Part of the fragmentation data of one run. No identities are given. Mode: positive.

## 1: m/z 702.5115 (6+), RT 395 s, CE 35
120.081; 11% / 129.102; 7% / 136.075; 7% / 221.128; 39% / 232.140; 18% / 249.123; 9% / 347.167; 6% / 702.512; 100% / 792.788; 8% / 792.988; 19% / 793.189; 28% / 793.389; 20% / 793.589; 19% / 793.790; 8% / 908.453; 10% / 908.704; 8% / 908.954; 7% / 955.220; 7%

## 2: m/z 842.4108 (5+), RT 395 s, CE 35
120.080; 28% / 129.102; 16% / 221.128; 100% / 232.140; 47% / 249.123; 23% / 842.412; 96% / 854.946; 15% / 954.972; 14% / 955.221; 20% / 955.471; 14% / 976.980; 16% / 990.734; 27% / 990.984; 83% / 991.234; 93% / 991.485; 67% / 991.735; 18% / 1077.040; 13% / 1077.540; 19%

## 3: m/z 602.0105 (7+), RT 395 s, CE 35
120.081; 26% / 136.075; 79% / 178.287; 20% / 221.128; 100% / 232.140; 53% / 249.123; 22% / 347.167; 87% / 460.251; 44% / 599.581; 15% / 602.009; 40% / 660.991; 38% / 661.157; 35% / 661.325; 32% / 718.149; 30% / 718.349; 17% / 718.551; 15% / 750.962; 23% / 751.162; 22%

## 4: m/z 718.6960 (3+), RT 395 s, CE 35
136.075; 5% / 173.128; 21% / 175.119; 4% / 178.290; 48% / 221.128; 4% / 226.117; 4% / 232.140; 19% / 418.780; 4% / 710.347; 5% / 711.159; 4% / 718.695; 100% / 839.386; 5% / 855.947; 7% / 912.950; 4% / 961.974; 6% / 976.982; 5% / 977.479; 8% / 977.980; 7%

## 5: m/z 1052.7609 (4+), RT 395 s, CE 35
117.028; 10% / 120.080; 17% / 129.102; 10% / 221.128; 66% / 232.140; 41% / 249.123; 12% / 854.945; 14% / 990.983; 11% / 991.233; 12% / 1052.761; 100% / 1077.541; 10% / 1210.937; 12% / 1273.627; 10% / 1320.639; 12% / 1320.974; 39% / 1321.309; 36% / 1321.642; 30% / 1321.975; 14%

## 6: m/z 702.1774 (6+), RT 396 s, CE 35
120.081; 30% / 129.102; 20% / 136.075; 16% / 178.292; 22% / 221.128; 100% / 232.140; 35% / 249.123; 21% / 702.176; 61% / 792.788; 25% / 792.987; 67% / 793.186; 42% / 793.387; 53% / 793.589; 33% / 793.989; 15% / 908.452; 21% / 908.702; 22% / 954.967; 20% / 955.218; 17%

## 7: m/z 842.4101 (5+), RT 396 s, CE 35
120.080; 12% / 129.102; 6% / 221.128; 44% / 232.140; 18% / 249.123; 8% / 839.012; 5% / 842.411; 100% / 954.971; 7% / 955.222; 5% / 976.727; 9% / 976.978; 6% / 990.732; 26% / 990.983; 42% / 991.233; 31% / 991.485; 7% / 991.735; 10% / 1077.036; 10% / 1077.538; 5%

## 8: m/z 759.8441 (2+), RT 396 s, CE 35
120.080; 35% / 149.606; 44% / 149.617; 55% / 175.118; 41% / 187.071; 60% / 238.082; 65% / 295.103; 68% / 442.156; 52% / 445.251; 87% / 446.254; 37% / 574.293; 51% / 575.295; 42% / 614.203; 37% / 645.329; 100% / 646.333; 93% / 762.274; 33% / 906.482; 43% / 1078.529; 61%

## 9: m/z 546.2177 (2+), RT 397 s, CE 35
84.044; 12% / 87.055; 6% / 102.055; 9% / 120.081; 100% / 121.084; 5% / 166.086; 66% / 167.090; 5% / 177.102; 16% / 178.290; 4% / 223.108; 37% / 230.078; 5% / 240.134; 11% / 241.082; 4% / 268.129; 6% / 337.151; 4% / 382.173; 5% / 497.201; 8% / 740.287; 8%

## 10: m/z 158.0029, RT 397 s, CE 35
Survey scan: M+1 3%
56.965; 3% / 60.986; 23% / 70.065; 4% / 75.935; 8% / 78.997; 100% / 80.945; 4% / 95.085; 5% / 97.007; 88% / 106.992; 45% / 116.966; 3% / 125.002; 21%

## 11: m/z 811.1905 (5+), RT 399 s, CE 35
120.080; 18% / 136.075; 47% / 178.289; 30% / 191.066; 23% / 221.128; 100% / 249.123; 23% / 796.386; 15% / 796.586; 14% / 811.191; 70% / 951.708; 18% / 951.958; 49% / 952.208; 51% / 952.459; 35% / 952.710; 11% / 966.470; 15% / 1107.871; 18% / 1113.538; 16% / 1113.875; 14%

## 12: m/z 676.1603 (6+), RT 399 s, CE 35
120.080; 24% / 136.075; 81% / 191.066; 68% / 221.128; 100% / 249.123; 23% / 663.988; 23% / 664.155; 42% / 745.563; 24% / 747.361; 22% / 750.560; 48% / 750.762; 30% / 750.962; 53% / 751.161; 48% / 773.579; 51% / 796.785; 44% / 938.200; 30% / 938.449; 22% / 938.700; 38%

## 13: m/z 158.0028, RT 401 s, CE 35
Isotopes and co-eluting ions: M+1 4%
42.034; 3% / 56.965; 4% / 60.986; 23% / 63.002; 4% / 70.065; 3% / 74.937; 3% / 75.935; 8% / 78.997; 100% / 80.945; 4% / 93.946; 3% / 95.085; 3% / 97.007; 84% / 106.992; 49% / 125.002; 20%

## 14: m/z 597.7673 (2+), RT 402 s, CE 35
102.055; 21% / 118.086; 79% / 120.080; 44% / 129.102; 57% / 175.107; 100% / 178.290; 24% / 187.071; 20% / 232.129; 20% / 271.139; 23% / 289.150; 72% / 418.192; 46% / 428.138; 24% / 446.151; 27% / 489.229; 92% / 575.207; 21% / 593.220; 33% / 688.291; 28% / 706.305; 42%

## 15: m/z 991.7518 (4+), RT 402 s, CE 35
110.221; 7% / 110.249; 8% / 272.171; 8% / 782.486; 8% / 843.734; 10% / 844.067; 7% / 881.741; 31% / 882.075; 48% / 882.409; 35% / 882.743; 20% / 911.529; 9% / 919.436; 8% / 919.770; 12% / 920.103; 9% / 987.999; 7% / 991.751; 100% / 1208.695; 24% / 1209.698; 16%

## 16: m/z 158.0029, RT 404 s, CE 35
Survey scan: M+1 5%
56.965; 5% / 58.065; 3% / 60.986; 16% / 63.002; 4% / 74.937; 3% / 75.935; 8% / 78.997; 100% / 95.085; 3% / 97.007; 82% / 106.992; 48% / 116.961; 4% / 116.966; 4% / 125.002; 23%

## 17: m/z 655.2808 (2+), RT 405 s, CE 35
118.086; 68% / 120.080; 37% / 129.102; 53% / 175.107; 100% / 185.055; 22% / 187.071; 26% / 232.129; 22% / 242.077; 22% / 271.139; 27% / 289.150; 74% / 418.192; 56% / 489.229; 91% / 561.178; 21% / 602.313; 33% / 708.245; 28% / 803.320; 20% / 821.328; 46% / 892.365; 28%

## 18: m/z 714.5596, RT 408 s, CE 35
260.106; 8% / 602.679; 6% / 654.056; 8% / 654.157; 10% / 654.257; 6% / 654.357; 6% / 713.059; 15% / 714.560; 100%

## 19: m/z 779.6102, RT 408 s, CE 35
260.106; 4% / 678.381; 3% / 725.927; 3% / 726.395; 3% / 726.506; 7% / 726.616; 10% / 726.729; 8% / 726.840; 3% / 726.947; 4% / 777.972; 4% / 778.062; 3% / 779.608; 100%

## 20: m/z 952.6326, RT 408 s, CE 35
178.287; 4% / 260.106; 4% / 726.427; 2% / 790.476; 2% / 913.898; 2% / 933.793; 2% / 934.079; 2% / 947.515; 2% / 947.738; 4% / 947.853; 3% / 950.406; 3% / 950.520; 4% / 950.632; 5% / 950.740; 5% / 950.853; 4% / 950.958; 3% / 951.072; 2% / 952.631; 100%

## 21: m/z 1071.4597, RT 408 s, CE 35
119.036; 2% / 119.050; 3% / 119.064; 2% / 119.077; 2% / 260.106; 4% / 909.839; 3% / 1064.075; 2% / 1064.336; 4% / 1064.582; 3% / 1064.833; 3% / 1065.954; 3% / 1066.080; 2% / 1069.206; 3% / 1069.331; 4% / 1069.458; 4% / 1069.585; 4% / 1069.708; 3% / 1071.458; 100%

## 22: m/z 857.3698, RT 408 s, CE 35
178.283; 4% / 178.293; 4% / 260.106; 4% / 725.927; 3% / 726.428; 3% / 789.974; 3% / 790.478; 3% / 817.065; 8% / 817.192; 6% / 817.318; 11% / 817.443; 9% / 817.566; 5% / 817.694; 3% / 853.161; 3% / 855.466; 2% / 855.567; 8% / 855.670; 5% / 857.368; 100%

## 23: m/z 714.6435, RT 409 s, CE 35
260.106; 6% / 602.345; 5% / 602.679; 5% / 654.256; 4% / 682.632; 5% / 710.976; 6% / 713.058; 8% / 713.142; 14% / 714.642; 100%

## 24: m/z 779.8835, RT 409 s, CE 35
149.605; 8% / 149.615; 10% / 149.625; 8% / 260.106; 9% / 678.715; 9% / 682.631; 9% / 725.927; 9% / 726.398; 9% / 726.505; 15% / 726.616; 30% / 726.728; 35% / 726.840; 9% / 774.419; 8% / 777.969; 10% / 778.060; 11% / 778.244; 12% / 778.329; 9% / 779.880; 100%

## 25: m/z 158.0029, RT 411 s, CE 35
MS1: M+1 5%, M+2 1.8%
41.038; 3% / 43.018; 5% / 55.934; 4% / 56.965; 6% / 60.986; 25% / 69.070; 4% / 75.935; 11% / 78.997; 100% / 80.945; 5% / 93.946; 4% / 95.085; 5% / 97.007; 93% / 106.992; 49% / 116.966; 4% / 125.002; 21%

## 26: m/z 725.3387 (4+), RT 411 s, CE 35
120.080; 58% / 247.111; 100% / 248.114; 15% / 294.167; 9% / 334.143; 15% / 422.196; 11% / 457.715; 15% / 662.296; 10% / 662.800; 10% / 807.049; 14% / 855.737; 11% / 856.071; 18% / 879.079; 12% / 879.414; 15% / 884.748; 24% / 885.083; 31% / 885.417; 25% / 885.752; 20%

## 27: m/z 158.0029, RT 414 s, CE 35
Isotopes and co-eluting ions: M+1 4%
41.038; 4% / 56.965; 4% / 60.986; 21% / 63.002; 4% / 70.065; 4% / 74.937; 4% / 75.935; 12% / 78.997; 100% / 80.945; 4% / 93.946; 5% / 97.007; 85% / 106.992; 52% / 116.966; 3% / 125.002; 21%

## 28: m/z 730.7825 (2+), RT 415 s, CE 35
118.086; 56% / 120.080; 33% / 129.102; 63% / 175.107; 100% / 178.288; 41% / 232.129; 37% / 271.140; 27% / 289.150; 94% / 418.193; 58% / 442.158; 28% / 489.229; 88% / 602.314; 32% / 644.229; 22% / 712.184; 22% / 761.273; 52% / 874.355; 57% / 945.393; 22% / 972.328; 29%

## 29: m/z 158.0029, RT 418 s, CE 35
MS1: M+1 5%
43.018; 3% / 56.965; 4% / 60.986; 12% / 74.937; 3% / 75.935; 10% / 78.997; 58% / 97.007; 100% / 102.013; 4% / 106.992; 31% / 116.961; 3% / 120.023; 6% / 125.002; 25%

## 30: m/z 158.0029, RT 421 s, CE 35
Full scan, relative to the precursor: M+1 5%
43.018; 4% / 56.964; 3% / 57.070; 4% / 58.065; 4% / 60.986; 26% / 63.002; 4% / 74.937; 4% / 75.935; 9% / 78.997; 100% / 93.946; 4% / 97.007; 96% / 106.992; 49% / 125.002; 24%

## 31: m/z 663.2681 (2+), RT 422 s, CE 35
106.050; 7% / 120.081; 100% / 121.084; 5% / 235.108; 3% / 240.134; 5% / 253.118; 20% / 382.172; 5% / 497.199; 6% / 611.242; 4% / 740.284; 11% / 741.286; 3% / 869.326; 3% / 926.348; 6% / 1073.414; 3%

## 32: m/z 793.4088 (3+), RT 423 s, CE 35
183.149; 15% / 213.087; 32% / 284.124; 14% / 339.202; 16% / 514.177; 31% / 622.684; 11% / 716.722; 46% / 717.056; 65% / 717.391; 26% / 763.924; 55% / 764.425; 48% / 764.926; 13% / 793.406; 25% / 925.009; 10% / 933.021; 80% / 933.522; 100% / 934.023; 34% / 969.039; 11%

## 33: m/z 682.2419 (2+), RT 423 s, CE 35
120.080; 21% / 178.282; 2% / 178.294; 3% / 325.097; 3% / 375.621; 2% / 434.144; 2% / 437.145; 2% / 482.651; 5% / 483.151; 2% / 542.187; 3% / 542.686; 2% / 615.720; 3% / 629.718; 3% / 638.724; 4% / 673.233; 3% / 673.729; 3% / 674.230; 2% / 682.240; 100%

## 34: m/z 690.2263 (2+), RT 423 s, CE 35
119.072; 4% / 120.080; 100% / 121.084; 7% / 149.600; 7% / 149.609; 11% / 149.619; 10% / 149.629; 7% / 253.117; 10% / 550.174; 4% / 623.704; 7% / 637.703; 7% / 638.207; 5% / 665.157; 7% / 681.222; 4% / 690.226; 26% / 980.261; 4% / 1126.329; 4% / 1127.326; 4%

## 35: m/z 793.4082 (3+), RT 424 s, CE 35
183.149; 16% / 213.087; 33% / 284.124; 15% / 339.202; 15% / 514.177; 29% / 515.181; 12% / 622.685; 15% / 623.019; 12% / 717.057; 57% / 717.392; 52% / 717.725; 27% / 763.925; 27% / 764.426; 62% / 764.927; 35% / 933.022; 25% / 933.523; 100% / 934.025; 77% / 934.526; 40%

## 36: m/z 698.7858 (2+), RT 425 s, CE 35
120.081; 100% / 121.084; 6% / 159.076; 6% / 177.087; 65% / 207.113; 8% / 235.108; 11% / 240.134; 9% / 324.155; 14% / 337.151; 7% / 382.172; 10% / 497.199; 13% / 610.746; 5% / 611.243; 10% / 740.284; 24% / 741.286; 8% / 869.325; 6% / 926.347; 11% / 1073.415; 10%

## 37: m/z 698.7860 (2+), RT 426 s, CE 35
120.081; 100% / 121.084; 16% / 159.076; 6% / 177.087; 73% / 178.090; 9% / 207.112; 8% / 235.108; 12% / 240.134; 10% / 324.155; 14% / 382.172; 9% / 497.198; 11% / 498.201; 8% / 611.245; 11% / 740.283; 13% / 741.286; 14% / 870.326; 6% / 927.349; 8% / 1074.414; 10%

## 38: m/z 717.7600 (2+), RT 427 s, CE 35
120.080; 16% / 177.087; 2% / 178.284; 3% / 178.294; 2% / 375.621; 2% / 434.145; 2% / 454.139; 2% / 469.662; 3% / 482.652; 3% / 527.177; 2% / 542.187; 3% / 615.721; 3% / 649.187; 2% / 673.733; 3% / 682.241; 4% / 682.741; 4% / 709.250; 2% / 717.759; 100%

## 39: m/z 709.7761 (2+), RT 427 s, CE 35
120.081; 100% / 177.087; 52% / 178.285; 14% / 235.108; 9% / 324.155; 11% / 550.227; 7% / 656.746; 6% / 665.253; 8% / 665.755; 7% / 700.771; 17% / 701.268; 13% / 709.771; 73% / 891.306; 7% / 948.327; 18% / 1067.403; 12% / 1095.396; 18% / 1096.397; 8% / 1242.469; 10%

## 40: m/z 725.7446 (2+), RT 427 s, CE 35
120.080; 100% / 121.084; 7% / 149.601; 8% / 149.612; 14% / 149.622; 9% / 149.631; 5% / 177.086; 12% / 339.074; 5% / 550.172; 6% / 637.703; 6% / 646.218; 5% / 665.160; 7% / 694.736; 5% / 703.244; 7% / 703.745; 6% / 716.740; 7% / 717.239; 9% / 725.744; 51%

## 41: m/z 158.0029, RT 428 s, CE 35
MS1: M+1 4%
55.054; 3% / 56.965; 5% / 60.986; 23% / 63.002; 4% / 70.065; 3% / 74.937; 4% / 75.026; 4% / 75.935; 12% / 78.997; 100% / 80.945; 4% / 93.946; 6% / 95.085; 4% / 97.007; 87% / 102.013; 3% / 106.992; 57% / 125.002; 24%

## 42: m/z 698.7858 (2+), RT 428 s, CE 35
120.080; 100% / 121.084; 6% / 159.076; 5% / 177.087; 68% / 207.113; 7% / 235.108; 12% / 240.134; 13% / 268.129; 6% / 324.156; 12% / 337.151; 6% / 382.173; 5% / 497.200; 9% / 611.242; 5% / 612.229; 5% / 723.261; 5% / 741.273; 14% / 927.339; 7% / 1074.408; 8%

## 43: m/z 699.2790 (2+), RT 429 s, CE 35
120.081; 100% / 159.076; 8% / 177.087; 75% / 185.056; 6% / 207.113; 8% / 235.108; 13% / 240.134; 15% / 268.129; 7% / 324.155; 15% / 345.104; 6% / 497.199; 6% / 498.184; 6% / 723.258; 6% / 741.268; 19% / 870.311; 7% / 927.333; 9% / 1074.400; 9% / 1075.402; 6%

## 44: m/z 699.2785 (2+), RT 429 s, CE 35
120.080; 100% / 121.084; 8% / 159.076; 8% / 177.087; 77% / 185.056; 6% / 207.113; 9% / 231.061; 6% / 235.108; 12% / 240.134; 13% / 268.129; 7% / 324.156; 14% / 345.105; 6% / 498.185; 6% / 741.272; 16% / 742.273; 7% / 870.315; 7% / 927.337; 8% / 1074.406; 8%

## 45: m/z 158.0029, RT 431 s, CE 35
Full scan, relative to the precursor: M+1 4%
41.038; 4% / 55.054; 4% / 58.065; 3% / 60.986; 24% / 63.002; 4% / 67.054; 4% / 74.937; 3% / 75.026; 3% / 75.935; 11% / 78.997; 100% / 93.036; 3% / 93.946; 5% / 95.085; 4% / 97.007; 83% / 102.013; 4% / 106.992; 54% / 116.962; 4% / 125.002; 21%

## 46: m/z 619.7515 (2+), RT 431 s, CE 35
120.080; 100% / 121.084; 5% / 166.086; 56% / 167.089; 4% / 177.102; 6% / 230.077; 3% / 240.134; 5% / 313.154; 6% / 337.150; 3% / 382.171; 4% / 497.198; 7% / 611.240; 4% / 740.283; 12% / 909.321; 3% / 926.345; 5%

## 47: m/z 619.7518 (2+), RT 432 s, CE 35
120.080; 100% / 121.084; 17% / 166.086; 57% / 167.089; 11% / 177.102; 6% / 178.285; 4% / 240.134; 6% / 313.154; 5% / 382.171; 3% / 497.198; 5% / 498.201; 3% / 740.283; 6% / 741.285; 8% / 910.324; 4% / 927.348; 7%

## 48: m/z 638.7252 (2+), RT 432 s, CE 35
120.080; 25% / 166.086; 3% / 325.098; 4% / 375.621; 4% / 389.618; 2% / 440.142; 2% / 454.140; 3% / 482.651; 5% / 483.150; 3% / 491.656; 5% / 492.158; 3% / 542.188; 3% / 556.185; 2% / 556.679; 2% / 565.190; 13% / 565.692; 7% / 638.725; 100% / 649.189; 3%

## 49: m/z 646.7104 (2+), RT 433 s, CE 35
104.062; 9% / 120.081; 100% / 121.084; 6% / 131.049; 16% / 166.086; 21% / 177.102; 7% / 252.138; 8% / 333.084; 6% / 339.074; 7% / 453.118; 6% / 490.637; 8% / 550.174; 43% / 550.675; 34% / 551.176; 10% / 624.210; 8% / 624.712; 7% / 646.710; 62% / 665.159; 11%

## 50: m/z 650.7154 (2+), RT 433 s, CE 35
120.080; 100% / 121.084; 6% / 166.086; 23% / 177.102; 3% / 178.290; 5% / 554.177; 5% / 637.146; 4% / 641.707; 5% / 642.209; 4% / 650.712; 11% / 655.156; 4% / 1117.327; 3%

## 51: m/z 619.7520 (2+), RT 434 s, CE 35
120.080; 100% / 121.084; 29% / 166.086; 54% / 167.089; 16% / 177.102; 4% / 178.285; 23% / 178.294; 10% / 178.300; 5% / 226.499; 3% / 313.155; 4% / 337.151; 4% / 380.505; 3% / 438.812; 4% / 498.201; 4% / 690.800; 4% / 741.286; 5% / 742.292; 8% / 928.358; 6%

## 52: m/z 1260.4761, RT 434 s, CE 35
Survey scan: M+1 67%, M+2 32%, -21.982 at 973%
367.122; 12% / 374.132; 10% / 376.158; 8% / 447.196; 43% / 453.122; 11% / 470.149; 31% / 519.180; 30% / 617.217; 27% / 633.223; 10% / 734.271; 26% / 747.259; 8% / 762.265; 11% / 764.285; 44% / 863.313; 13% / 891.308; 9% / 966.339; 8% / 1113.408; 17% / 1260.476; 100%

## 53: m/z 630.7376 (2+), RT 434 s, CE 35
120.080; 58% / 166.086; 17% / 177.102; 3% / 178.282; 4% / 178.292; 11% / 303.111; 3% / 421.168; 3% / 474.664; 6% / 534.200; 3% / 548.197; 3% / 557.201; 4% / 621.732; 3% / 622.224; 3% / 630.736; 100% / 633.209; 3% / 762.255; 3% / 891.306; 2% / 948.327; 4%

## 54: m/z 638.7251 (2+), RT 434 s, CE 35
120.080; 100% / 121.084; 26% / 178.284; 88% / 178.294; 64% / 325.099; 10% / 454.640; 27% / 483.151; 20% / 491.656; 16% / 492.158; 25% / 542.690; 20% / 546.720; 9% / 556.682; 13% / 557.176; 19% / 565.189; 10% / 565.691; 56% / 566.191; 20% / 640.229; 97% / 1209.395; 9%

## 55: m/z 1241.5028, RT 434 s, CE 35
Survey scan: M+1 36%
120.080; 74% / 164.834; 36% / 187.032; 35% / 220.754; 34% / 235.976; 35% / 240.133; 49% / 247.066; 43% / 322.833; 50% / 497.198; 43% / 636.074; 44% / 741.282; 85% / 742.289; 100% / 743.292; 81% / 746.814; 44% / 854.306; 48% / 872.330; 50% / 928.356; 48% / 929.345; 51%

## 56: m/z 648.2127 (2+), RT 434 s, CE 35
120.080; 100% / 121.084; 8% / 149.575; 8% / 149.584; 13% / 149.592; 14% / 149.602; 32% / 149.612; 52% / 149.622; 42% / 149.632; 22% / 149.641; 11% / 149.650; 11% / 166.086; 35% / 178.286; 13% / 366.990; 8% / 561.970; 9% / 639.201; 8% / 648.212; 43% / 1253.127; 9%

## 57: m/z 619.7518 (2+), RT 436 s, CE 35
120.080; 100% / 121.084; 7% / 166.086; 58% / 167.089; 5% / 177.102; 7% / 240.134; 7% / 313.154; 6% / 497.198; 4% / 723.260; 3% / 740.283; 5% / 741.274; 6% / 927.334; 4%

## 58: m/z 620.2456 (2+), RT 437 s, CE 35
120.080; 100% / 121.084; 7% / 166.086; 61% / 167.089; 6% / 177.102; 7% / 240.134; 6% / 313.154; 7% / 332.128; 4% / 497.197; 4% / 740.282; 5% / 741.272; 8% / 852.299; 3% / 927.330; 3%

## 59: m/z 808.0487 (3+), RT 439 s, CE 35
110.071; 63% / 133.060; 70% / 247.103; 81% / 427.156; 45% / 802.375; 51% / 802.708; 78% / 806.411; 52% / 892.434; 43% / 892.936; 42% / 965.968; 81% / 966.469; 95% / 966.971; 43% / 1009.485; 49% / 1009.986; 62% / 1088.518; 65% / 1089.020; 100% / 1146.039; 88% / 1146.538; 45%

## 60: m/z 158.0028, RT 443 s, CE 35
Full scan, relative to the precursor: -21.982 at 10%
41.038; 4% / 57.070; 3% / 60.986; 9% / 70.065; 4% / 74.937; 3% / 75.026; 4% / 75.935; 7% / 78.997; 43% / 93.946; 4% / 95.085; 5% / 97.007; 100% / 106.992; 18% / 120.023; 10% / 125.002; 23% / 130.008; 4% / 148.018; 3%

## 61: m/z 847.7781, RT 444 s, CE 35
178.285; 29% / 185.164; 19% / 759.661; 17% / 760.160; 35% / 840.500; 25% / 840.778; 17% / 840.993; 17% / 841.117; 23% / 842.897; 20% / 843.484; 18% / 843.597; 18% / 843.716; 21% / 843.891; 16% / 844.566; 27% / 845.115; 27% / 845.336; 20% / 845.493; 23% / 847.776; 100%

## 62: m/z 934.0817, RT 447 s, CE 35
136.075; 90% / 178.286; 100% / 747.206; 56% / 802.087; 69% / 802.421; 88% / 802.756; 70% / 868.481; 49% / 931.485; 65% / 931.688; 53% / 931.908; 75%

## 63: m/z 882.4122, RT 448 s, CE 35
136.075; 52% / 178.282; 40% / 178.292; 98% / 738.904; 43% / 739.407; 40% / 802.088; 48% / 802.419; 59% / 802.756; 69% / 861.953; 41% / 862.038; 100% / 862.204; 85% / 876.737; 38% / 878.292; 62% / 879.549; 42% / 880.076; 66% / 880.467; 39% / 880.873; 50%

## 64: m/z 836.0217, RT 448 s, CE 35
136.075; 60% / 178.284; 86% / 178.294; 73% / 626.835; 47% / 671.033; 47% / 671.366; 53% / 682.364; 46% / 713.719; 55% / 714.055; 62% / 739.406; 46% / 802.086; 80% / 802.420; 100% / 802.755; 96% / 833.436; 55% / 833.537; 43% / 834.309; 46%

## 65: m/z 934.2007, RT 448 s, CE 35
120.080; 37% / 136.075; 44% / 178.286; 100% / 738.904; 40% / 749.840; 29% / 802.087; 44% / 802.421; 56% / 802.754; 57% / 861.955; 30% / 930.858; 31% / 931.842; 42% / 931.915; 39%

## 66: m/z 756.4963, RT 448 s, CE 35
136.075; 63% / 178.283; 48% / 178.293; 52% / 512.769; 48% / 671.034; 59% / 671.367; 60% / 682.364; 51% / 682.865; 36% / 713.718; 55% / 714.053; 60% / 714.387; 56% / 738.901; 53% / 739.107; 100% / 739.179; 48% / 739.402; 47% / 753.637; 41% / 754.598; 44% / 754.779; 35%

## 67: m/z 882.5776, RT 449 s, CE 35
136.075; 35% / 178.284; 100% / 178.294; 52% / 626.834; 33% / 738.904; 35% / 739.408; 32% / 759.407; 32% / 802.424; 42% / 861.872; 56% / 862.122; 53% / 862.290; 34% / 870.711; 32% / 878.958; 56% / 879.342; 37% / 879.807; 38% / 879.862; 37% / 880.155; 37% / 880.283; 36%

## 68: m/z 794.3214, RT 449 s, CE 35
136.075; 31% / 178.282; 22% / 178.292; 61% / 671.033; 36% / 671.368; 28% / 682.865; 25% / 708.380; 31% / 713.717; 22% / 714.053; 36% / 738.902; 20% / 786.884; 29% / 788.564; 31% / 791.631; 20% / 792.015; 19% / 792.116; 28% / 792.516; 24% / 794.322; 100%

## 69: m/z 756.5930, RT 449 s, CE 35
136.075; 68% / 149.596; 41% / 149.605; 65% / 149.615; 85% / 149.626; 59% / 626.835; 68% / 671.034; 67% / 671.366; 66% / 708.043; 43% / 713.719; 49% / 714.052; 48% / 738.820; 54% / 738.896; 67% / 739.404; 54% / 752.019; 62% / 753.438; 44% / 754.458; 60% / 756.591; 100%

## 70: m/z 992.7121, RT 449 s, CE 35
136.075; 55% / 149.600; 64% / 149.610; 97% / 149.621; 96% / 149.631; 47% / 940.405; 51% / 988.962; 49% / 989.966; 71% / 990.143; 72% / 990.461; 85% / 990.834; 47% / 991.210; 46% / 992.718; 100%

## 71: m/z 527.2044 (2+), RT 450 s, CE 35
85.028; 4% / 127.035; 20% / 188.592; 6% / 194.592; 4% / 273.619; 8% / 308.135; 51% / 308.637; 15% / 314.135; 4% / 342.166; 79% / 342.668; 30% / 351.172; 100% / 351.673; 35% / 392.208; 5% / 439.187; 88% / 439.689; 40% / 546.230; 9% / 614.293; 6% / 701.335; 5%

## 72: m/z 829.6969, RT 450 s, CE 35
120.080; 2% / 129.102; 5% / 187.108; 2% / 213.087; 2% / 816.819; 3% / 816.943; 4% / 817.068; 4% / 817.193; 5% / 817.319; 4% / 817.444; 2% / 824.197; 2% / 827.323; 2% / 827.449; 5% / 827.573; 4% / 827.698; 5% / 827.824; 2% / 827.949; 2% / 829.698; 100%

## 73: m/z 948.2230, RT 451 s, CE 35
120.080; 2% / 129.102; 8% / 178.290; 3% / 213.086; 3% / 314.134; 3% / 933.359; 4% / 933.502; 4% / 933.644; 6% / 933.789; 4% / 933.931; 6% / 934.071; 3% / 941.793; 4% / 945.367; 2% / 945.504; 7% / 945.651; 5% / 945.794; 7% / 945.937; 4% / 948.222; 100%

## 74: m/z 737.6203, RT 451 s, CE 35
120.080; 2% / 129.102; 3% / 213.086; 2% / 726.170; 3% / 726.281; 4% / 726.393; 5% / 726.504; 5% / 726.616; 4% / 726.727; 3% / 726.839; 2% / 735.398; 2% / 735.508; 3% / 735.620; 4% / 735.731; 6% / 735.842; 5% / 735.954; 4% / 736.064; 3% / 737.621; 100%

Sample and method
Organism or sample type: Homo sapiens
MS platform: Thermo Orbitrap Fusion Lumos Tribrid
Clinical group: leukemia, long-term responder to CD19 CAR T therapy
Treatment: CD19 CAR T cell therapy
Method: reversed-phase positive
Time: day 28 after CAR T infusion
Material: bone marrow serum
Sample: sample source: Bone marrow serum
Data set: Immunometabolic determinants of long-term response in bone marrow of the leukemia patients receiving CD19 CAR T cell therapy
